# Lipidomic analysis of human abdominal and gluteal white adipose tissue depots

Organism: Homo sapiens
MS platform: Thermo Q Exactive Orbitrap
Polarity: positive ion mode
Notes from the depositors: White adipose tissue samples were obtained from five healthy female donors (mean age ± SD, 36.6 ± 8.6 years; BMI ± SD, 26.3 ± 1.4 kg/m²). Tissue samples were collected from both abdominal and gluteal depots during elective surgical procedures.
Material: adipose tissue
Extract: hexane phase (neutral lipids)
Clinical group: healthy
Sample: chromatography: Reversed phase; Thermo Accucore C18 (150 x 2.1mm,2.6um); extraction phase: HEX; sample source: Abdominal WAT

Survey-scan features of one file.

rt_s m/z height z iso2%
1028 913.752 7.8e5 - -
1028 833.661 4.0e5 1 -
1028 294.939 3.3e5 - -
1028 888.660 3.2e5 - -
1028 331.003 2.4e5 - -
1028 848.673 2.0e5 - -
1030 882.776 1.6e6 1 19
1030 843.705 1.6e6 1 -
1030 937.725 8.2e5 1 -
1030 945.830 5.9e5 - -
1030 887.735 4.8e5 - -
1030 856.706 2.2e5 - -
1030 922.833 1.6e5 - -
1030 926.782 1.6e5 - -
1033 850.751 5.6e5 1 -
1033 293.212 3.4e5 - -
1033 857.760 2.0e5 - -
1033 960.821 1.9e5 - -
1033 453.326 1.8e5 - -
1036 521.458 1.5e6 1 -
1036 942.811 5.9e5 1 -
1036 312.363 4.8e5 - -
1036 947.769 3.7e5 - -
1036 769.703 3.3e5 - -
1038 738.717 1.2e6 1 -
1038 738.607 9.4e5 1 -
1038 847.622 4.8e5 - -
1038 354.285 3.3e5 - -
1038 878.723 2.0e5 - -
1038 376.306 1.4e5 - -
1041 493.426 1.6e6 1 -
1041 808.703 1.5e6 1 -
1041 934.807 1.5e6 1 -
1041 863.635 1.2e6 - -
1041 831.647 1.2e6 1 -
1041 549.489 1.1e6 1 -
1041 601.521 5.7e5 - -
1041 828.594 5.1e5 1 -
1041 801.576 4.7e5 1 50
1041 573.490 3.4e5 - -
1041 855.610 2.5e5 - -
1041 947.576 2.5e5 - -
1041 869.799 1.9e5 - -
1044 790.616 1.5e6 1 -
1044 495.442 1.4e6 1 -
1044 782.688 1.1e6 1 -
1044 738.750 5.5e5 - -
1044 269.212 5.4e5 - -
1044 852.709 4.3e5 - -
1044 853.608 3.0e5 - -
1044 773.666 2.9e5 - -
1044 729.521 2.0e5 - -
1044 760.223 1.9e5 - -
1046 519.442 1.1e6 1 -
1046 547.473 6.0e5 1 -
1046 930.813 5.9e5 1 -
1046 545.459 4.9e5 - -
1046 931.623 2.1e5 - -
1049 829.712 1.5e6 - -
1049 491.410 1.3e6 1 -
1049 575.505 1.2e6 1 -
1049 523.473 1.2e6 1 -
1049 821.608 1.1e6 1 27
1049 712.713 9.3e5 - -
1049 889.651 8.3e5 1 -
1049 852.764 5.8e5 - -
1049 854.609 5.0e5 - -
1049 827.591 3.7e5 - -
1049 251.201 3.5e5 - -
1049 847.750 3.1e5 - -
1049 973.597 2.8e5 - -
1049 283.264 2.4e5 - -
1049 291.253 2.1e5 - -
1049 906.644 2.1e5 - -
1049 584.474 1.9e5 - -
1052 916.743 8.3e5 1 -
1052 816.772 8.1e5 - -
1052 799.684 3.5e5 - -
1052 795.711 3.4e5 - -
1052 905.609 3.1e5 - -
1052 851.790 3.0e5 - -
1052 618.350 2.6e5 - -
1052 285.243 1.8e5 - -
1054 880.794 6.1e5 1 -
1054 933.833 4.4e5 - -
1054 636.666 4.1e5 - -
1054 879.622 2.7e5 - -
1057 904.796 1.5e6 1 -
1057 909.752 1.0e6 1 44
1057 551.505 3.4e5 - -
1057 859.724 2.6e5 - -
1057 372.320 1.9e5 - -
1057 255.232 1.7e5 - -
1057 516.391 1.6e5 - -
1059 779.619 8.3e5 1 -
1059 816.645 7.2e5 - -
1059 901.648 5.9e5 - -
1059 957.637 2.6e5 - -
1059 839.676 2.1e5 - -
1059 700.256 1.7e5 - -
1062 907.817 5.4e5 - -
1062 833.661 3.0e5 - -
1062 853.769 2.6e5 - -
1065 860.733 1.1e6 1 -
1065 887.650 8.5e5 1 -
1065 968.772 7.9e5 1 -
1065 452.323 7.4e5 - -
1065 941.684 5.4e5 1 -
1065 265.180 1.7e5 - -
1067 878.780 1.6e6 1 -
1067 843.812 3.8e5 - -
1067 866.656 3.0e5 - -
1067 625.238 2.7e5 - -
1067 353.269 1.6e5 - -
1070 861.639 1.2e6 1 -
1070 913.669 1.0e6 1 -
1070 786.661 4.2e5 - -
1070 774.733 3.3e5 - -
1073 942.755 1.4e6 1 -
1073 403.233 2.7e5 - -
1073 891.709 2.4e5 - -
1073 253.216 2.0e5 - -
1073 749.723 1.7e5 - -
1075 773.607 1.6e6 1 20
1075 886.748 1.3e6 1 -
1075 945.830 7.8e5 - -
1075 965.701 7.0e5 1 82
1075 894.684 3.2e5 - -
1075 488.873 2.5e5 - -
1075 328.082 2.1e5 - -
1075 479.410 1.7e5 - -
1075 293.196 1.7e5 - -
1078 825.639 1.0e6 1 26
1078 946.841 9.1e5 1 -
1078 624.849 1.6e5 - -
1081 799.624 1.3e6 1 18
1081 747.591 7.1e5 1 -
1081 939.742 5.6e5 1 -
1081 885.695 3.9e5 1 -
1081 301.142 3.4e5 - -
1081 973.807 2.9e5 - -
1081 379.917 2.2e5 - -
1081 460.364 1.9e5 - -
1083 413.267 1.2e6 - -
1083 776.751 8.2e5 1 -
1083 872.763 8.1e5 - -
1083 936.825 7.8e5 1 29
1083 859.679 4.8e5 1 -
1083 750.736 4.2e5 1 -
1083 940.797 2.0e5 - -
1083 314.147 1.7e5 - -
1086 861.695 1.6e6 1 18
1086 994.786 1.0e6 1 -
1086 447.905 3.5e5 - -
1086 556.861 2.4e5 - -
1086 869.657 2.4e5 - -
1086 365.106 2.2e5 - -
1086 634.877 2.0e5 - -
1086 273.262 1.3e5 - -
1089 913.726 1.0e6 1 33
1089 327.079 8.6e5 - -
1089 939.686 7.1e5 1 -
1089 859.722 3.6e5 - -
1089 975.742 3.4e5 - -
1089 436.343 3.2e5 - -
1089 877.670 3.1e5 - -
1089 885.776 3.0e5 - -
1089 923.847 2.9e5 - -
1089 335.126 2.8e5 - -
1089 515.892 2.3e5 - -
1089 637.307 2.2e5 - -
1089 941.784 2.0e5 - -
1089 932.656 2.0e5 - -
1089 277.129 1.7e5 - -
1089 639.576 1.7e5 - -
1091 944.826 1.0e6 - -
1091 941.701 8.1e5 1 -
1091 802.767 8.0e5 1 -
1091 851.654 5.8e5 1 -
1091 950.792 4.9e5 1 -
1091 934.782 2.8e5 - -
1091 270.978 1.5e5 - -
1094 910.809 9.2e5 1 -
1094 887.711 8.7e5 1 -
1094 951.740 7.9e5 1 44
1094 868.806 6.1e5 - -
1094 842.658 4.9e5 - -
1094 873.744 4.8e5 1 -
1094 851.791 1.6e5 - -
1096 884.733 9.0e5 1 -
1096 1027.642 2.9e5 - -
1099 932.829 1.3e6 1 -
1099 1068.351 1.3e6 1 -
1099 932.772 9.7e5 1 -
1099 874.787 7.9e5 - -
1099 882.643 7.1e5 - -
1099 332.332 3.6e5 - -
1102 548.477 1.3e6 - -
1102 603.535 9.3e5 - -
1102 860.767 3.7e5 - -
1102 453.326 3.1e5 - -
1104 893.672 5.1e5 - -
1107 601.521 1.6e6 1 -
1107 801.695 1.2e6 - -
1107 996.801 8.9e5 - -
1107 857.627 4.8e5 - -
1107 772.687 4.4e5 - -
1107 396.367 3.6e5 - -
1107 308.280 3.2e5 - -
1110 749.666 1.2e6 - -
1110 573.488 1.2e6 1 -
1110 849.758 6.2e5 - -
1110 263.237 4.3e5 - -
1110 646.380 3.9e5 - -
1112 856.628 4.8e5 - -
1115 599.503 1.3e6 - -
1115 545.458 9.4e5 - -
1115 810.718 8.8e5 1 -
1115 327.382 4.1e5 - -
1115 305.304 3.2e5 - -
1117 761.604 1.3e6 - -
1117 570.459 6.4e5 - -
1117 881.801 5.2e5 - -
1120 880.792 5.7e5 - -
1120 565.568 3.8e5 - -
1123 844.848 1.2e6 - -
1123 551.504 8.9e5 - -
1123 474.307 4.1e5 - -
1123 546.461 3.3e5 - -
1123 553.415 3.0e5 - -
1125 969.718 1.7e6 1 -
1125 827.710 1.5e6 - -
1125 881.750 6.4e5 - -
1125 901.779 5.4e5 - -
1128 926.812 1.4e6 - -
1128 852.704 1.0e6 - -
1128 967.718 7.6e5 - -
1128 917.802 7.6e5 - -
1128 879.745 7.4e5 - -
1128 887.751 5.9e5 - -
1128 556.443 2.9e5 - -
1128 380.337 2.6e5 - -
1128 291.253 2.2e5 - -
1130 915.680 1.2e6 - -
1130 395.364 8.9e5 1 -
1130 960.685 6.1e5 - -
1130 724.686 2.9e5 - -
1133 446.276 1.3e6 - -
1133 802.765 6.5e5 - -
1133 597.487 4.0e5 - -
1133 419.247 3.9e5 - -
1136 853.731 8.3e5 - -
1136 680.479 4.9e5 - -
1136 933.671 4.8e5 1 -
1136 887.712 3.8e5 - -
1136 293.211 3.4e5 - -
1136 618.350 3.4e5 - -
1136 624.238 2.6e5 - -
1136 496.421 2.6e5 - -
1136 865.761 2.6e5 - -
1136 772.542 2.5e5 - -
1136 453.325 2.4e5 - -
1136 313.237 1.7e5 - -
1138 889.673 8.5e5 - -
1138 394.353 4.6e5 - -
1138 281.248 2.7e5 - -
1138 613.563 2.4e5 - -
1141 776.752 6.2e5 - -
1141 507.442 5.6e5 - -
1141 914.731 5.5e5 - -
1141 563.504 3.9e5 - -
1141 850.784 3.7e5 - -
1141 600.470 2.0e5 - -
1141 311.258 1.8e5 - -
1143 912.762 1.5e6 1 -
1143 853.668 1.5e6 1 25
1143 801.642 1.2e6 1 -
1143 535.473 6.0e5 - -
1143 750.698 4.2e5 - -
1143 913.729 3.5e5 - -
1143 408.368 2.2e5 - -
1146 827.658 1.4e6 1 22
1146 946.840 1.1e6 1 -
1146 937.803 7.7e5 - -
1146 313.144 6.1e5 - -
1146 684.206 3.2e5 - -
1146 610.186 2.8e5 - -
1146 654.570 2.6e5 - -
1146 540.448 2.3e5 - -
1146 597.443 2.0e5 - -
1146 253.216 2.0e5 - -
1146 299.259 1.6e5 - -
1149 879.685 1.3e6 1 -
1149 509.458 6.7e5 - -
1149 913.805 6.2e5 - -
1149 383.204 5.3e5 - -
1149 931.703 5.2e5 - -
1149 430.914 4.8e5 - -
1149 362.927 3.4e5 - -
1149 561.488 3.4e5 - -
1149 498.902 3.1e5 - -
1149 283.191 2.8e5 - -
1149 371.163 2.4e5 - -
1149 331.002 1.9e5 - -
1149 451.231 1.7e5 - -
1151 940.798 7.9e5 - -
1151 905.695 6.6e5 - -
1151 481.426 4.7e5 - -
1151 413.267 3.1e5 - -
1151 537.489 2.5e5 - -
1154 922.690 1.1e6 - -
1154 998.817 1.1e6 1 -
1154 284.295 3.1e5 - -
1154 273.168 3.0e5 - -
1156 995.729 7.5e5 1 -
1159 974.816 1.6e6 1 -
1159 894.810 1.4e6 1 -
1159 862.778 8.5e5 - -
1159 960.802 7.1e5 - -
1159 512.417 4.0e5 - -
1162 902.815 7.4e5 - -
1164 945.713 1.4e6 1 -
1164 803.718 1.2e6 - -
1167 880.738 1.3e6 - -
1169 339.290 4.6e5 - -
1175 815.654 1.6e6 - -
1175 700.630 1.3e6 - -
1177 919.718 1.6e6 - -
1180 263.237 4.7e5 - -
1183 873.607 1.2e6 - -
1185 953.758 1.3e6 1 -
1185 828.710 6.7e5 - -
1190 975.815 1.2e6 - -
1196 279.232 4.8e5 - -
1196 300.290 4.3e5 - -
1196 314.269 2.8e5 - -
1198 943.719 1.3e6 1 -
1198 297.243 5.3e5 - -
1201 418.244 1.4e6 - -
1201 788.684 1.1e6 - -
1201 868.689 9.8e5 - -
1201 907.705 9.7e5 - -
1201 835.693 9.5e5 - -
1201 920.714 7.9e5 - -
1201 829.730 7.5e5 - -
1201 638.573 5.5e5 - -
1201 589.521 5.3e5 - -
1201 468.391 4.1e5 - -
1201 284.332 3.7e5 - -
1201 424.364 3.6e5 - -
1201 251.047 3.6e5 - -
1204 855.686 1.3e6 1 -
1204 561.489 1.1e6 1 -
1204 818.727 6.8e5 1 -
1204 646.382 3.9e5 - -
1204 327.254 3.3e5 - -
1204 305.304 3.1e5 - -
1204 447.279 3.0e5 - -
1206 778.731 1.2e6 1 -
1206 752.715 1.1e6 1 -
1206 942.814 1.1e6 1 -
1206 860.661 1.0e6 - -
1206 804.743 8.6e5 - -
1206 907.794 7.0e5 - -
1206 732.602 5.6e5 - -
1206 972.736 5.5e5 - -
1206 684.490 4.5e5 - -
1206 267.196 3.4e5 - -
1209 933.714 1.7e6 1 -
1209 535.473 1.5e6 1 -
1209 509.458 9.4e5 1 -
1209 396.367 3.4e5 - -
1209 587.505 3.4e5 - -
1209 263.238 3.3e5 - -
1209 286.238 3.0e5 - -
1209 354.286 2.9e5 - -
1211 726.699 6.2e5 - -
1211 362.226 5.4e5 - -
1211 279.160 4.3e5 - -
1211 355.285 3.7e5 - -
1211 327.009 3.2e5 - -
1214 906.794 1.4e6 - -
1214 916.795 1.3e6 - -
1214 997.744 1.3e6 1 -
1214 537.489 1.1e6 1 -
1214 925.883 1.1e6 - -
1214 962.818 8.5e5 1 -
1214 392.288 7.8e5 - -
1214 269.212 4.8e5 - -
1214 474.307 4.5e5 - -
1214 1000.831 4.5e5 - -
1214 488.396 4.2e5 - -
1214 313.144 3.5e5 - -
1214 284.295 1.9e5 - -
1217 830.760 5.6e5 - -
1217 464.359 4.4e5 - -
1219 295.227 5.5e5 - -
1222 452.323 8.4e5 - -
1222 438.380 5.2e5 - -
1230 930.839 9.7e5 - -
